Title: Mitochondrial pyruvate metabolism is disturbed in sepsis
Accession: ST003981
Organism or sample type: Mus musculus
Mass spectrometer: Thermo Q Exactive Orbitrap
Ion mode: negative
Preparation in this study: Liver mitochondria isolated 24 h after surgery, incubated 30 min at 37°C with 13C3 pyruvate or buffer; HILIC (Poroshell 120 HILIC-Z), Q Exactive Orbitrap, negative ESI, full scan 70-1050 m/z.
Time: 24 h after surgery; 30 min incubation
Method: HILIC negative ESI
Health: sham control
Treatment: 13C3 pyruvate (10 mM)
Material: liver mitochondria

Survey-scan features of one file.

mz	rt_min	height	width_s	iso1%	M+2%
209.064	1.89	2.7e6	38	-	-
113.024	1.89	2.6e6	182	-	-
159.030	1.89	2.1e6	96	-	-
122.025	1.89	1.8e6	177	-	-
341.102	1.89	1.8e6	5	-	-
209.061	1.89	1.3e6	49	-	-
100.933	1.89	1.2e6	17	-	-
781.232	1.89	7.6e5	18	-	-
130.944	1.90	1.5e6	9	-	-
400.090	1.90	1.3e6	10	-	-
116.071	1.90	1.2e6	22	-	-
490.158	1.90	9.8e5	15	-	-
739.142	1.90	7.8e5	14	-	-
632.183	1.91	1.1e6	17	23	-
221.957	1.92	6.6e5	3	-	-
235.973	1.93	1.5e7	4	-	-
607.097	1.94	1.3e6	16	21	-
210.071	1.94	8.5e5	48	-	-
187.108	1.94	5.0e5	114	-	-
606.100	1.95	8.3e5	18	-	-
236.970	1.97	5.2e6	5	-	-
291.987	1.97	6.7e5	51	-	-
458.046	1.98	2.8e6	17	13	-
131.035	1.98	1.9e6	170	-	-
89.024	1.98	1.5e6	178	-	-
177.040	1.98	8.7e5	207	-	-
483.132	1.99	2.6e6	15	17	5
517.070	1.99	8.7e5	16	-	-
457.048	2.00	1.6e6	17	-	-
236.970	2.01	6.3e6	3	-	-
398.025	2.02	5.8e5	17	-	-
212.074	2.05	1.1e7	15	-	-
249.977	2.07	1.4e6	67	8	-
370.921	2.08	6.7e5	40	-	-
208.059	2.09	2.5e6	13	-	-
101.024	2.10	3.3e6	169	-	-
411.934	2.10	6.5e5	39	-	-
236.970	2.11	7.0e6	7	-	-
79.957	2.11	3.6e6	39	-	-
385.022	2.11	3.2e6	51	11	-
384.024	2.11	2.5e6	61	-	-
578.278	2.14	5.9e5	46	-	-
147.030	2.14	4.7e5	2	-	-
439.117	2.15	1.6e6	51	17	-
386.020	2.15	1.1e6	57	-	-
211.063	2.15	9.7e5	45	-	-
212.074	2.16	1.2e7	8	-	-
417.135	2.16	8.1e6	39	-	-
114.056	2.16	2.2e6	161	-	-
369.923	2.18	5.2e5	50	-	-
307.988	2.19	2.7e6	63	6	-
418.139	2.19	1.2e6	35	-	-
534.074	2.19	4.8e5	27	-	-
419.131	2.20	7.3e5	35	20	-
236.970	2.25	7.3e6	6	-	-
147.030	2.25	5.0e5	4	-	-
208.059	2.26	2.2e6	17	-	-
236.976	2.26	1.7e6	138	-	-
148.044	2.26	1.4e6	29	-	-
207.967	2.27	4.7e5	54	-	-
87.045	2.28	2.6e6	134	-	-
127.040	2.30	9.3e5	189	-	-
236.970	2.37	7.2e6	4	-	-
208.059	2.41	1.9e6	19	-	-
232.974	2.41	6.7e5	78	-	-
161.045	2.42	5.2e6	28	-	-
221.957	2.42	1.6e6	167	-	-
130.087	2.44	1.3e7	6	-	-
236.970	2.45	7.6e6	6	-	-
235.978	2.48	1.3e6	157	-	-
141.017	2.52	8.6e6	16	-	-
238.968	2.52	1.1e6	169	-	-
237.974	2.52	5.1e5	146	-	-
94.030	2.55	1.7e6	185	-	-
236.970	2.62	7.0e6	12	-	-
135.031	2.67	4.7e5	24	-	-
212.074	2.77	1.4e7	34	-	-
307.045	2.77	1.2e6	39	13	-
306.047	2.77	6.3e5	39	-	-
116.928	2.78	6.4e6	68	-	-
161.045	2.78	4.6e6	3	-	-
155.001	2.78	2.4e6	62	-	-
180.066	2.78	1.9e6	43	10	-
131.090	2.78	1.4e6	39	7	-
208.069	2.78	1.2e6	12	-	-
210.999	2.78	5.0e5	365	-	-
212.074	2.83	1.2e7	3	-	-
211.063	2.84	5.6e5	6	-	-
161.045	2.89	4.9e6	10	-	-
208.060	2.90	1.4e6	17	-	-
453.136	2.91	8.0e5	31	-	-
212.074	2.95	1.4e7	5	-	-
141.017	2.95	8.0e6	5	-	-
236.970	2.95	7.0e6	5	-	-
243.061	2.95	1.9e6	24	11	-
452.133	2.97	4.8e6	34	-	-
212.074	3.00	1.4e7	8	-	-
236.970	3.00	6.4e6	2	-	-
236.970	3.06	7.3e6	3	-	-
116.928	3.06	7.2e6	8	-	-
